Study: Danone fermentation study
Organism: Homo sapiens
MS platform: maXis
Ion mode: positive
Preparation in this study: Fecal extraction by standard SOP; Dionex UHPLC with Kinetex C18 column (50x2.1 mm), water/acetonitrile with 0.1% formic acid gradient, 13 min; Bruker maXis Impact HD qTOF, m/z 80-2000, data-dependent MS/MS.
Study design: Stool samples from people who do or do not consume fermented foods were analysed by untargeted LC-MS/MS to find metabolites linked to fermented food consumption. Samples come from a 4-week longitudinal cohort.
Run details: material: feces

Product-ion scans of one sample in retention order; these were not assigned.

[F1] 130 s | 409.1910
strong (>30%): 409.1909
medium (5-30%): 192.8995 197.9553 203.0584 237.0473 237.0754 249.0806 270.0964 286.0526 286.1143 293.1638 319.2035 327.9878 337.6680 389.3789 391.1956 392.1862 407.1955

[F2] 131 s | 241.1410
strong (>30%): 241.1442
medium (5-30%): 93.0629 99.0421 106.0378 107.0886 113.0581 126.9725 148.0811 149.9200 177.0867 188.0895 197.0203 201.0800 205.1254 219.0294 223.1369 223.1765 235.0022

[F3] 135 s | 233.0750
strong (>30%): 233.0780
medium (5-30%): 98.9722 105.0352 179.0002 183.9290 197.0142 215.0243 231.0953
weak (<5%): 83.0512 102.0659 123.0481 123.0792 133.0486 153.0851 158.9973 163.1416 201.0175 220.0137

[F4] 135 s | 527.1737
strong (>30%): 527.1735
medium (5-30%): 149.0572 337.1041 383.1446 424.9109 488.4305
weak (<5%): 85.0532 97.0672 199.0901 217.0446 221.0752 279.1186 329.0818 379.0515 382.0161 429.1048 465.1826 467.1512

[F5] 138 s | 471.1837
strong (>30%): 471.1857
medium (5-30%): 234.0837 243.0806 261.1085 441.1790
weak (<5%): 91.0515 113.0192 130.1573 155.0724 163.0215 218.0932 219.0652 267.1658 337.1044 366.1373 440.1636 468.6910 469.1772

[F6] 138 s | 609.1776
strong (>30%): 609.1827
medium (5-30%): 197.0159 205.0504 267.0872 267.1576 277.0957 303.1168 323.8640 337.0988 338.1023 360.0091 365.1412 416.1591 450.0820 451.0990 457.1788 577.1472 606.2355

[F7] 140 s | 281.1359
strong (>30%): 281.1363
medium (5-30%): 251.1243
weak (<5%): 92.0498 97.0303 105.0382 109.0988 123.0441 124.0906 135.0496 153.9450 163.1480 177.1172 196.9610 238.0432 258.1406 266.1319 279.0470 279.0963

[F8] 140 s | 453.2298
strong (>30%): 453.2334
medium (5-30%): 133.0628 138.9315 197.0097 205.0876 209.0562 223.0568 239.0727 240.0343 240.0922 279.0894 313.0911 364.0821 409.9228 435.2251 435.7315 451.1646 451.5163

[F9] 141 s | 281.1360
strong (>30%): 281.1372
medium (5-30%): 127.0985 141.0953 149.0255 159.1066 163.0435 166.0852 167.0690 181.0923 188.1115 191.1785 193.0989 193.1664 196.0872 211.0753 249.0139 265.1389 268.0746

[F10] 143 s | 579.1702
strong (>30%): 337.1043 579.1671
medium (5-30%): 181.0481 237.0668 265.1006 265.1351 267.1564 290.0837 303.9485 338.1107 342.1081 366.1385 400.1438 577.1396
weak (<5%): 177.8154 233.0636 263.1312 425.7682

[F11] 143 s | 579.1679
strong (>30%): 267.1567 337.1019 579.1672
medium (5-30%): 131.0344 189.0905 223.9908 252.2490 255.1011 267.1053 322.1838 327.0579 338.1119 355.1875 374.1461 399.9778 422.1457 478.1512 576.7068

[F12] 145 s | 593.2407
strong (>30%): 283.1527 337.1057 593.2372
medium (5-30%): 160.1370 186.0938 227.0659 233.0798 279.1217 281.1367 282.0987 298.0214 309.1329 315.1238 338.1102 358.0779 365.1276 366.1404 389.9807
